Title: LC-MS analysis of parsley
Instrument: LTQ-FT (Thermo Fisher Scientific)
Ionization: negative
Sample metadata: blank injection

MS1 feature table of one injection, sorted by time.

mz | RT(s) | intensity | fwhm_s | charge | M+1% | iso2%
368.4824 | 3275 | 6.9e2 | 18 | - | - | -
690.9197 | 3278 | 1.8e3 | 27 | - | - | -
614.1534 | 3281 | 2.0e3 | 33 | - | - | -
552.7241 | 3284 | 1.5e3 | 63 | - | - | -
247.1370 | 3284 | 1.1e3 | 78 | - | - | -
291.1632 | 3287 | 1.3e3 | 27 | - | - | -
1348.9428 | 3291 | 9.5e2 | 15 | - | - | -
560.7620 | 3293 | 8.9e2 | 773 | - | - | -
789.6219 | 3296 | 1.3e3 | 27 | - | - | -
221.8421 | 3296 | 8.7e2 | 42 | - | - | -
275.1682 | 3299 | 7.3e2 | 133 | - | - | -
527.0753 | 3302 | 7.1e2 | 72 | - | - | -
789.5674 | 3305 | 1.0e3 | 21 | - | - | -
552.7131 | 3308 | 1.2e3 | 18 | - | - | -
261.1528 | 3308 | 8.1e2 | 54 | - | - | -
261.1526 | 3311 | 8.9e2 | 109 | - | - | -
406.9021 | 3311 | 6.9e2 | 229 | - | - | -
345.4557 | 3315 | 6.9e2 | 24 | - | - | -
1348.9423 | 3321 | 1.1e3 | 39 | - | - | -
419.2466 | 3321 | 1.0e3 | 39 | - | - | -
1381.8078 | 3327 | 1.4e3 | 27 | - | - | -
502.4931 | 3330 | 8.1e2 | 39 | - | - | -
450.2256 | 3330 | 7.4e2 | 24 | - | - | -
614.1608 | 3333 | 1.8e3 | 21 | - | - | -
552.7427 | 3333 | 1.2e3 | 27 | - | - | -
921.2201 | 3333 | 1.0e3 | 30 | - | - | -
1105.4298 | 3338 | 1.4e3 | 57 | - | - | -
394.8075 | 3338 | 7.6e2 | 39 | - | - | -
614.1497 | 3341 | 2.1e3 | 45 | - | - | -
552.7368 | 3341 | 1.7e3 | 75 | - | - | -
789.6150 | 3341 | 1.3e3 | 57 | - | - | -
1105.4573 | 3341 | 1.3e3 | 30 | - | - | -
219.8455 | 3344 | 1.3e3 | 197 | - | - | -
368.4958 | 3344 | 8.8e2 | 96 | - | - | -
345.4608 | 3344 | 7.9e2 | 30 | - | - | -
325.1437 | 3344 | 7.1e2 | 45 | - | - | -
552.7266 | 3354 | 1.5e3 | 39 | - | - | -
789.6005 | 3354 | 1.4e3 | 57 | - | - | -
247.1371 | 3354 | 1.2e3 | 60 | - | - | -
502.4845 | 3354 | 1.1e3 | 51 | - | - | -
368.4896 | 3354 | 8.1e2 | 72 | - | - | -
552.7495 | 3363 | 1.1e3 | 15 | - | - | -
405.2676 | 3366 | 1.2e3 | 60 | - | - | -
275.1681 | 3366 | 7.3e2 | 57 | - | - | -
345.4492 | 3369 | 8.5e2 | 21 | - | - | -
614.1286 | 3372 | 2.1e3 | 18 | - | - | -
690.8927 | 3372 | 2.0e3 | 15 | - | - | -
552.7174 | 3372 | 1.8e3 | 21 | - | - | -
789.5874 | 3372 | 1.3e3 | 27 | - | - | -
1348.9417 | 3375 | 1.1e3 | 15 | - | - | -
502.4845 | 3375 | 1.0e3 | 30 | - | - | -
921.2135 | 3375 | 9.8e2 | 36 | - | - | -
449.2210 | 3375 | 8.1e2 | 84 | - | - | -
425.1783 | 3375 | 7.6e2 | 69 | - | - | -
614.1391 | 3378 | 1.9e3 | 18 | - | - | -
247.1368 | 3378 | 1.1e3 | 42 | - | - | -
690.9247 | 3384 | 2.0e3 | 18 | - | - | -
1105.4500 | 3384 | 1.4e3 | 36 | - | - | -
789.6258 | 3384 | 1.4e3 | 15 | - | - | -
502.4948 | 3384 | 1.0e3 | 12 | - | - | -
221.8425 | 3384 | 9.4e2 | 117 | - | - | -
407.2832 | 3384 | 7.3e2 | 87 | - | - | -
1105.4702 | 3387 | 1.4e3 | 27 | - | - | -
417.2313 | 3387 | 8.7e2 | 42 | - | - | -
345.4700 | 3387 | 7.8e2 | 54 | - | - | -
552.7293 | 3393 | 9.8e2 | 15 | - | - | -
394.8213 | 3402 | 7.3e2 | 48 | - | - | -
261.1527 | 3402 | 7.0e2 | 51 | - | - | -
690.9350 | 3405 | 1.9e3 | 36 | - | - | -
789.6394 | 3405 | 1.3e3 | 33 | - | - | -
690.9433 | 3408 | 2.0e3 | 18 | - | - | -
552.7546 | 3408 | 1.5e3 | 39 | - | - | -
502.5081 | 3408 | 1.2e3 | 15 | - | - | -
368.5068 | 3408 | 9.8e2 | 48 | - | - | -
611.6088 | 3408 | 9.0e2 | 120 | - | - | -
614.1834 | 3411 | 1.1e3 | 15 | - | - | -
552.7731 | 3411 | 7.4e2 | 27 | - | - | -
921.2494 | 3411 | 7.4e2 | 18 | - | - | -
842.1182 | 3411 | 6.9e2 | 57 | - | - | -
275.1682 | 3417 | 9.1e2 | 54 | - | - | -
430.9733 | 3417 | 8.5e2 | 30 | - | - | -
921.2273 | 3420 | 1.1e3 | 18 | - | - | -
405.2677 | 3423 | 1.5e3 | 60 | - | - | -
305.1789 | 3426 | 7.1e2 | 12 | - | - | -
614.1721 | 3429 | 1.9e3 | 18 | - | - | -
520.0908 | 3434 | 9.2e2 | 291 | - | - | -
345.4628 | 3437 | 8.1e2 | 12 | - | - | -
552.7448 | 3440 | 1.7e3 | 42 | - | - | -
289.1837 | 3440 | 9.1e2 | 59 | - | - | -
221.8424 | 3440 | 8.9e2 | 30 | - | - | -
460.6243 | 3440 | 8.6e2 | 83 | - | - | -
345.4685 | 3440 | 8.4e2 | 27 | - | - | -
614.1456 | 3443 | 1.9e3 | 21 | - | - | -
1106.5523 | 3446 | 8.2e2 | 50 | - | - | -
690.9407 | 3452 | 1.8e3 | 21 | - | - | -
789.6450 | 3452 | 1.1e3 | 24 | - | - | -
516.2346 | 3455 | 8.4e2 | 571 | - | - | -
407.2825 | 3455 | 7.3e2 | 26 | - | - | -
614.1567 | 3461 | 2.6e3 | 38 | - | - | -
690.9268 | 3461 | 2.3e3 | 29 | - | - | -
789.6287 | 3461 | 1.4e3 | 38 | - | - | -
502.4960 | 3461 | 1.1e3 | 23 | - | - | -
448.5413 | 3461 | 8.1e2 | 223 | - | - | -
368.5005 | 3461 | 7.6e2 | 107 | - | - | -
552.7442 | 3464 | 1.8e3 | 15 | - | - | -
394.8201 | 3464 | 8.3e2 | 35 | - | - | -
405.2677 | 3467 | 1.5e3 | 41 | - | - | -
519.9652 | 3467 | 7.3e2 | 50 | - | - | -
345.4619 | 3470 | 7.3e2 | 17 | - | - | -
449.2210 | 3470 | 7.0e2 | 29 | - | - | -
405.2675 | 3476 | 1.6e3 | 17 | 1 | 34 | -
518.0930 | 3476 | 1.3e3 | 236 | - | - | -
247.1372 | 3479 | 2.1e3 | 50 | - | - | -
261.1531 | 3479 | 1.0e3 | 17 | - | - | -
611.6093 | 3479 | 7.2e2 | 56 | - | - | -
614.1183 | 3482 | 1.6e3 | 15 | - | - | -
552.7069 | 3482 | 1.3e3 | 9 | - | - | -
502.4622 | 3482 | 9.5e2 | 32 | - | - | -
690.8776 | 3484 | 1.6e3 | 32 | - | - | -
559.8887 | 3484 | 7.9e2 | 466 | - | - | -
230.9862 | 3487 | 2.5e3 | 12 | - | - | -
450.7898 | 3487 | 7.5e2 | 868 | - | - | -
419.2468 | 3490 | 1.4e3 | 136 | - | - | -
275.1681 | 3493 | 1.1e3 | 73 | - | - | -
405.2677 | 3502 | 1.6e3 | 35 | - | - | -
453.2522 | 3502 | 9.6e2 | 62 | - | - | -
219.8450 | 3505 | 1.1e3 | 131 | - | - | -
221.8421 | 3505 | 8.0e2 | 111 | - | - | -
435.2418 | 3508 | 1.1e3 | 148 | - | - | -
614.1273 | 3511 | 2.4e3 | 32 | - | - | -
467.2316 | 3511 | 1.3e3 | 29 | - | - | -
261.1526 | 3511 | 1.1e3 | 94 | - | - | -
221.8426 | 3514 | 1.1e3 | 61 | - | - | -
263.2005 | 3514 | 7.9e2 | 29 | - | - | -
394.8017 | 3514 | 7.4e2 | 29 | - | - | -
614.1369 | 3517 | 2.4e3 | 38 | - | - | -
552.7243 | 3517 | 1.9e3 | 38 | - | - | -
345.4575 | 3517 | 1.1e3 | 20 | - | - | -
325.1341 | 3517 | 9.9e2 | 20 | - | - | -
368.4848 | 3517 | 8.9e2 | 161 | - | - | -
516.7279 | 3517 | 8.0e2 | 111 | - | - | -
394.8070 | 3517 | 7.4e2 | 52 | - | - | -
251.2406 | 3517 | 6.8e2 | 29 | - | - | -
690.8911 | 3519 | 2.3e3 | 26 | - | - | -
552.7157 | 3519 | 1.8e3 | 32 | - | - | -
1105.4090 | 3519 | 1.5e3 | 20 | - | - | -
1381.7452 | 3519 | 1.5e3 | 20 | - | - | -
789.5885 | 3519 | 1.4e3 | 26 | - | - | -
502.4703 | 3519 | 1.1e3 | 17 | - | - | -
921.1823 | 3519 | 9.7e2 | 29 | - | - | -
345.4499 | 3519 | 8.4e2 | 23 | - | - | -
345.4538 | 3519 | 8.0e2 | 32 | - | - | -
749.4296 | 3522 | 7.6e2 | 231 | - | - | -
690.9201 | 3528 | 1.9e3 | 23 | - | - | -
552.7364 | 3528 | 1.7e3 | 26 | - | - | -
305.1787 | 3528 | 1.3e3 | 38 | - | - | -
1105.4347 | 3531 | 1.7e3 | 41 | - | - | -
450.2255 | 3531 | 7.4e2 | 55 | - | - | -
417.2312 | 3534 | 1.0e3 | 117 | - | - | -
345.4667 | 3534 | 7.6e2 | 32 | - | - | -
520.9700 | 3537 | 8.5e2 | 128 | - | - | -
844.0951 | 3537 | 7.0e2 | 93 | - | - | -
451.0727 | 3540 | 8.5e2 | 311 | - | - | -
261.1527 | 3543 | 1.1e3 | 47 | - | - | -
789.5877 | 3546 | 1.5e3 | 15 | - | - | -
517.3482 | 3546 | 9.6e2 | 722 | - | - | -
325.1307 | 3546 | 9.4e2 | 32 | - | - | -
403.2520 | 3549 | 1.5e3 | 125 | - | - | -
435.2417 | 3549 | 1.1e3 | 53 | - | - | -
552.7289 | 3555 | 1.9e3 | 18 | - | - | -
1381.7792 | 3555 | 1.5e3 | 35 | - | - | -
921.2019 | 3555 | 1.0e3 | 50 | - | - | -
957.1344 | 3555 | 8.5e2 | 187 | - | - | -
325.1354 | 3555 | 7.8e2 | 64 | - | - | -
289.1836 | 3560 | 1.0e3 | 85 | - | - | -
261.1526 | 3563 | 1.4e3 | 55 | - | - | -
368.4798 | 3563 | 8.3e2 | 67 | - | - | -
1065.9940 | 3563 | 6.8e2 | 20 | - | - | -
614.1158 | 3566 | 1.9e3 | 12 | - | - | -
690.8784 | 3566 | 1.8e3 | 12 | - | - | -
552.7058 | 3566 | 1.7e3 | 12 | - | - | -
1381.7378 | 3566 | 1.5e3 | 9 | - | - | -
303.1631 | 3566 | 7.7e2 | 38 | - | - | -
614.1254 | 3569 | 2.4e3 | 23 | - | - | -
502.4694 | 3569 | 1.1e3 | 29 | - | - | -
611.6081 | 3569 | 1.1e3 | 137 | - | - | -
921.1786 | 3569 | 9.5e2 | 35 | - | - | -
275.1681 | 3569 | 8.9e2 | 61 | - | - | -
345.4507 | 3569 | 8.7e2 | 44 | - | - | -
421.2626 | 3572 | 1.8e3 | 108 | - | - | -
482.4276 | 3575 | 9.9e2 | 15 | - | - | -
502.4860 | 3581 | 1.2e3 | 23 | - | - | -
345.4590 | 3581 | 1.1e3 | 23 | - | - | -
325.1403 | 3581 | 8.2e2 | 23 | - | - | -
425.1823 | 3581 | 6.9e2 | 26 | - | - | -
230.9863 | 3584 | 1.0e3 | 90 | - | - | -
552.7207 | 3587 | 1.8e3 | 20 | - | - | -
789.6010 | 3589 | 1.6e3 | 79 | - | - | -
1381.7696 | 3589 | 1.4e3 | 15 | - | - | -
435.2417 | 3589 | 1.3e3 | 52 | - | - | -
425.1756 | 3589 | 7.8e2 | 20 | - | - | -
294.9821 | 3592 | 7.3e2 | 35 | - | - | -
614.1407 | 3595 | 2.2e3 | 20 | - | - | -
289.1840 | 3595 | 1.1e3 | 38 | - | - | -
423.2233 | 3598 | 8.4e2 | 64 | - | - | -
1348.9423 | 3601 | 1.5e3 | 58 | - | - | -
614.1254 | 3604 | 2.5e3 | 17 | - | - | -
690.8931 | 3604 | 2.2e3 | 58 | - | - | -
419.2469 | 3607 | 1.6e3 | 119 | - | - | -
261.1527 | 3607 | 1.6e3 | 29 | - | - | -
490.9780 | 3610 | 2.0e3 | 20 | - | - | -
325.1297 | 3610 | 8.5e2 | 47 | - | - | -
614.1351 | 3613 | 2.4e3 | 44 | - | - | -
219.8454 | 3613 | 1.3e3 | 128 | - | - | -
502.4772 | 3613 | 1.1e3 | 67 | - | - | -
921.1841 | 3613 | 9.7e2 | 47 | - | - | -
368.4854 | 3616 | 9.4e2 | 73 | - | - | -
1105.4169 | 3622 | 1.4e3 | 52 | - | - | -
614.1119 | 3627 | 1.8e3 | 26 | - | - | -
690.8774 | 3627 | 1.6e3 | 32 | - | - | -
614.0969 | 3627 | 7.9e2 | 18 | - | - | -
614.1262 | 3633 | 1.9e3 | 26 | - | - | -
1381.7513 | 3633 | 1.6e3 | 52 | - | - | -
219.8454 | 3633 | 1.2e3 | 18 | - | - | -
261.1527 | 3636 | 1.5e3 | 35 | - | - | -
368.4749 | 3636 | 8.3e2 | 21 | - | - | -
502.4634 | 3636 | 8.0e2 | 29 | - | - | -
690.9017 | 3639 | 2.1e3 | 24 | - | - | -
425.1744 | 3639 | 7.0e2 | 12 | - | - | -
518.0925 | 3645 | 1.2e3 | 131 | - | - | -
345.4460 | 3645 | 9.9e2 | 18 | - | - | -
614.1455 | 3645 | 9.3e2 | 20 | - | - | -
389.2724 | 3648 | 7.0e2 | 23 | - | - | -
419.2468 | 3651 | 1.5e3 | 47 | - | - | -
219.8453 | 3651 | 1.3e3 | 41 | - | - | -
519.9662 | 3651 | 8.6e2 | 84 | - | - | -
449.3819 | 3651 | 6.8e2 | 64 | - | - | -
405.2677 | 3657 | 2.0e3 | 146 | - | - | -
345.4569 | 3659 | 7.3e2 | 38 | - | - | -
1105.4607 | 3662 | 1.3e3 | 17 | - | - | -
614.1542 | 3665 | 2.1e3 | 23 | - | - | -
448.2618 | 3665 | 7.7e2 | 600 | - | - | -
502.4842 | 3668 | 1.0e3 | 20 | - | - | -
517.5961 | 3668 | 7.9e2 | 245 | - | - | -
690.9363 | 3671 | 2.3e3 | 29 | - | - | -
614.1646 | 3671 | 2.2e3 | 35 | - | - | -
552.7501 | 3671 | 2.0e3 | 32 | - | - | -
1381.8306 | 3671 | 1.5e3 | 32 | - | - | -
325.1497 | 3671 | 7.7e2 | 52 | - | - | -
502.5009 | 3674 | 1.1e3 | 32 | - | - | -
368.4921 | 3677 | 9.1e2 | 20 | - | - | -
345.4610 | 3677 | 7.0e2 | 29 | - | - | -
275.1682 | 3680 | 1.4e3 | 116 | - | - | -
745.5462 | 3680 | 8.4e2 | 688 | - | - | -
437.2574 | 3680 | 6.9e2 | 29 | - | - | -
611.6089 | 3683 | 1.0e3 | 147 | - | - | -
221.8418 | 3683 | 8.4e2 | 32 | - | - | -
406.9021 | 3683 | 8.4e2 | 419 | - | - | -
448.5413 | 3683 | 8.3e2 | 313 | - | - | -
516.7276 | 3683 | 7.8e2 | 107 | - | - | -
552.7562 | 3688 | 2.0e3 | 20 | - | - | -
345.4728 | 3688 | 1.2e3 | 23 | - | - | -
368.5061 | 3688 | 1.1e3 | 23 | - | - | -
433.2260 | 3688 | 7.9e2 | 72 | - | - | -
451.0733 | 3694 | 7.5e2 | 84 | - | - | -
417.2311 | 3697 | 1.2e3 | 145 | - | - | -
614.1587 | 3700 | 2.7e3 | 14 | - | - | -
690.9210 | 3700 | 2.4e3 | 72 | - | - | -
552.7391 | 3700 | 2.0e3 | 37 | - | - | -
921.2241 | 3700 | 1.2e3 | 86 | - | - | -
394.8160 | 3700 | 9.6e2 | 32 | - | - | -
425.1907 | 3700 | 9.1e2 | 40 | - | - | -
325.1428 | 3700 | 8.9e2 | 69 | - | - | -
368.4914 | 3703 | 8.8e2 | 52 | - | - | -
303.1995 | 3705 | 9.6e2 | 64 | - | - | -
449.2211 | 3708 | 1.0e3 | 197 | - | - | -
614.1307 | 3711 | 2.0e3 | 9 | - | - | -
453.2522 | 3711 | 1.1e3 | 63 | - | - | -
407.2832 | 3711 | 1.1e3 | 139 | - | - | -
502.4900 | 3714 | 1.4e3 | 46 | - | - | -
345.4628 | 3714 | 9.8e2 | 38 | - | - | -
516.2340 | 3714 | 9.5e2 | 667 | - | - | -
749.4292 | 3717 | 8.1e2 | 145 | - | - | -
690.9361 | 3720 | 1.4e3 | 12 | - | - | -
230.9862 | 3720 | 7.2e2 | 32 | - | - | -
419.2469 | 3723 | 1.6e3 | 89 | - | - | -
518.0927 | 3723 | 1.2e3 | 26 | - | - | -
219.8454 | 3723 | 1.0e3 | 72 | - | - | -
345.4647 | 3726 | 8.7e2 | 31 | - | - | -
450.2256 | 3729 | 8.2e2 | 350 | - | - | -
552.7408 | 3732 | 2.0e3 | 26 | - | - | -
502.4930 | 3732 | 9.9e2 | 17 | - | - | -
317.2152 | 3732 | 8.3e2 | 69 | - | - | -
1105.4615 | 3735 | 1.7e3 | 63 | - | - | -
1381.8104 | 3735 | 1.7e3 | 66 | - | - | -
389.2726 | 3735 | 9.0e2 | 49 | - | - | -
957.1341 | 3735 | 8.4e2 | 138 | - | - | -
516.7294 | 3735 | 7.2e2 | 17 | - | - | -
405.2676 | 3737 | 2.4e3 | 106 | - | - | -
1105.4414 | 3737 | 1.5e3 | 29 | - | - | -
391.2879 | 3737 | 1.0e3 | 46 | - | - | -
243.1794 | 3740 | 1.7e3 | 14 | - | - | -
345.4678 | 3740 | 1.2e3 | 52 | - | - | -
750.9943 | 3740 | 7.6e2 | 63 | - | - | -
517.4724 | 3740 | 7.1e2 | 66 | - | - | -
552.7323 | 3743 | 2.0e3 | 46 | - | - | -
789.6019 | 3743 | 1.6e3 | 8 | - | - | -
518.0928 | 3743 | 1.3e3 | 31 | - | - | -
520.0877 | 3743 | 1.2e3 | 37 | - | - | -
921.2062 | 3743 | 1.2e3 | 26 | - | - | -
502.4805 | 3743 | 1.2e3 | 11 | - | - | -
1118.8835 | 3743 | 9.0e2 | 400 | - | - | -
491.1330 | 3743 | 8.2e2 | 20 | - | - | -
520.9692 | 3743 | 7.4e2 | 138 | - | - | -
690.8996 | 3746 | 1.5e3 | 26 | - | - | -
552.7244 | 3746 | 1.2e3 | 31 | - | - | -
303.1994 | 3746 | 9.8e2 | 40 | - | - | -
242.1735 | 3746 | 7.2e2 | 20 | - | - | -
407.2833 | 3749 | 1.3e3 | 57 | - | - | -
520.2154 | 3749 | 1.3e3 | 40 | - | - | -
467.2317 | 3749 | 1.3e3 | 415 | - | - | -
552.7152 | 3749 | 7.3e2 | 20 | - | - | -
960.9704 | 3752 | 8.9e2 | 424 | - | - | -
963.5449 | 3752 | 8.7e2 | 159 | - | - | -
1282.9706 | 3752 | 7.1e2 | 28 | - | - | -
614.1818 | 3754 | 1.8e3 | 17 | - | - | -
552.7570 | 3754 | 9.3e2 | 14 | - | - | -
520.0894 | 3754 | 9.1e2 | 28 | - | - | -
425.1905 | 3757 | 8.9e2 | 52 | - | - | -
263.2116 | 3757 | 7.1e2 | 69 | - | - | -
519.9648 | 3760 | 9.4e2 | 81 | - | - | -
385.2049 | 3760 | 8.7e2 | 17 | - | - | -
319.1943 | 3763 | 1.5e3 | 34 | - | - | -
518.0932 | 3763 | 1.2e3 | 37 | - | - | -
690.9157 | 3766 | 2.2e3 | 20 | - | - | -
419.2470 | 3766 | 1.7e3 | 14 | - | - | -
289.1838 | 3766 | 1.4e3 | 49 | - | - | -
502.4936 | 3766 | 1.2e3 | 26 | - | - | -
368.4993 | 3769 | 1.2e3 | 129 | - | - | -
325.1457 | 3769 | 9.7e2 | 32 | - | - | -
406.2707 | 3769 | 7.1e2 | 75 | - | - | -
520.0880 | 3769 | 7.1e2 | 17 | - | - | -
221.8424 | 3772 | 9.2e2 | 81 | - | - | -
1105.4506 | 3774 | 1.5e3 | 26 | - | - | -
345.4617 | 3774 | 1.0e3 | 26 | - | - | -
368.4926 | 3774 | 9.5e2 | 60 | - | - | -
425.1825 | 3774 | 7.6e2 | 20 | - | - | -
527.0766 | 3774 | 7.1e2 | 106 | - | - | -
451.0727 | 3777 | 7.0e2 | 144 | - | - | -
614.1328 | 3780 | 2.4e3 | 12 | - | - | -
417.2311 | 3780 | 1.1e3 | 43 | - | - | -
219.8452 | 3780 | 1.1e3 | 66 | - | - | -
221.8425 | 3786 | 9.2e2 | 29 | - | - | -
564.2800 | 3786 | 7.0e2 | 35 | - | - | -
614.1703 | 3789 | 2.6e3 | 26 | - | - | -
690.9395 | 3789 | 2.3e3 | 14 | - | - | -
552.7540 | 3789 | 2.0e3 | 14 | - | - | -
789.6367 | 3789 | 1.6e3 | 81 | - | - | -
1105.4860 | 3789 | 1.4e3 | 23 | - | - | -
423.2233 | 3789 | 9.6e2 | 190 | - | - | -
520.0891 | 3789 | 8.6e2 | 58 | - | - | -
345.4745 | 3789 | 7.0e2 | 17 | - | - | -
325.1488 | 3792 | 1.1e3 | 35 | - | - | -
921.2458 | 3792 | 1.0e3 | 35 | - | - | -
391.2883 | 3795 | 1.2e3 | 118 | - | - | -
425.1908 | 3795 | 7.4e2 | 72 | - | - | -
614.1619 | 3798 | 2.4e3 | 32 | - | - | -
690.9281 | 3798 | 2.2e3 | 32 | - | - | -
317.2150 | 3798 | 7.4e2 | 38 | - | - | -
520.2160 | 3801 | 1.3e3 | 84 | - | - | -
345.4692 | 3801 | 1.1e3 | 87 | - | - | -
614.1516 | 3803 | 2.5e3 | 23 | - | - | -
502.4898 | 3803 | 1.0e3 | 23 | - | - | -
345.4649 | 3803 | 9.1e2 | 23 | - | - | -
551.1441 | 3803 | 7.2e2 | 110 | - | - | -
789.6242 | 3806 | 1.5e3 | 20 | - | - | -
502.4975 | 3806 | 1.2e3 | 40 | - | - | -
460.6254 | 3806 | 7.6e2 | 29 | - | - | -
405.2677 | 3809 | 2.5e3 | 38 | - | - | -
394.8219 | 3809 | 8.0e2 | 43 | - | - | -
690.9468 | 3815 | 2.3e3 | 17 | - | - | -
289.1839 | 3815 | 1.3e3 | 98 | - | - | -
389.2727 | 3815 | 8.0e2 | 75 | - | - | -
552.7591 | 3818 | 1.7e3 | 17 | - | - | -
789.6497 | 3818 | 1.5e3 | 17 | - | - | -
502.5097 | 3818 | 1.1e3 | 14 | - | - | -
275.1683 | 3821 | 1.9e3 | 132 | - | - | -
219.8452 | 3824 | 1.3e3 | 127 | - | - | -
750.9944 | 3824 | 7.7e2 | 35 | - | - | -
519.9653 | 3826 | 9.5e2 | 43 | - | - | -
345.4736 | 3826 | 9.0e2 | 35 | - | - | -
403.2157 | 3826 | 8.0e2 | 29 | - | - | -
333.2098 | 3826 | 8.0e2 | 40 | - | - | -
425.1985 | 3826 | 7.8e2 | 49 | - | - | -
1105.4794 | 3829 | 1.3e3 | 20 | - | - | -
368.5033 | 3829 | 8.0e2 | 49 | - | - | -
502.5034 | 3835 | 1.1e3 | 52 | - | - | -
524.9600 | 3835 | 8.3e2 | 66 | - | - | -
480.9701 | 3838 | 1.4e3 | 72 | - | - | -
325.1435 | 3838 | 7.6e2 | 49 | - | - | -
